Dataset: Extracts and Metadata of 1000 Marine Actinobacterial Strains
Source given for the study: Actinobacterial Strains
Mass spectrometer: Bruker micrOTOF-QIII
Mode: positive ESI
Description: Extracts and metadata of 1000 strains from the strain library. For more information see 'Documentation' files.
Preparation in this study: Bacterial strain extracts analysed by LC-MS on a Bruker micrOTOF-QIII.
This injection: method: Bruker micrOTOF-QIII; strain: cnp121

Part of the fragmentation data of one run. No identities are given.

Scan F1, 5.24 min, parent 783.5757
279.1560 45
301.1446 65
302.1414 20
391.2820 697
392.2865 109
393.2967 429
394.3002 115
413.2667 999
414.2677 320
415.2702 41

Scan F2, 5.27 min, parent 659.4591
292.1495 999
310.1606 543
314.1334 402
426.2651 539
486.2834 611
487.2859 436
598.4146 980

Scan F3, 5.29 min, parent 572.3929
202.1186 29
230.1146 14
235.1244 16
248.1240 65
266.1390 86
267.1442 17
288.1185 39
348.1455 21
400.2470 74
460.2659 129
461.2687 17
512.3725 83
513.3712 33
572.3904 999

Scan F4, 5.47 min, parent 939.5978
226.9501 70
362.9275 59
430.9120 39
937.5938 45
939.5975 999

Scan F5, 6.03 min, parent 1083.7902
226.9540 16
263.1978 25
313.1827 407
314.1854 65
430.9156 22
553.3914 999
554.3942 272
555.3928 126
556.4012 18
569.3801 15

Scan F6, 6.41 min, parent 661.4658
225.0722 94
377.1967 52
489.3210 75
549.3466 52
591.5051 101
592.4976 53
601.4469 123
658.5043 130
659.5095 101
661.4634 999

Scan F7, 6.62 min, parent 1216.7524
430.9086 25
1216.7506 999

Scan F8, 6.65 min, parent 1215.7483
430.9122 25
1215.7480 999

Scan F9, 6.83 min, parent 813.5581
226.9474 22
813.5587 999

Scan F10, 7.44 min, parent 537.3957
369.2051 14
537.3945 999

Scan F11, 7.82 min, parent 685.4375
685.4357 999

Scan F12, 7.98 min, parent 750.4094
631.4286 15
653.3204 26
693.3505 101
694.3540 33
695.3523 53
696.3441 21
709.3838 999
710.3853 402
711.3819 492
712.3846 143
713.3859 19

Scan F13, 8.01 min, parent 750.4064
653.3111 18
693.3484 114
694.3500 43
695.3541 48
696.3503 16
709.3802 999
710.3830 421
711.3818 467
712.3826 120
713.3730 16

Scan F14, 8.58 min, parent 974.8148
226.9504 893
227.9563 59
294.9407 141
362.9277 553
363.9342 45
430.9135 999
431.9175 43
498.9023 256
566.8900 228
567.8928 41
634.8794 77
702.8741 62
770.8524 73
838.8502 41

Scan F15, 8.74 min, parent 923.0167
677.9697 303
789.9858 542
923.0142 999
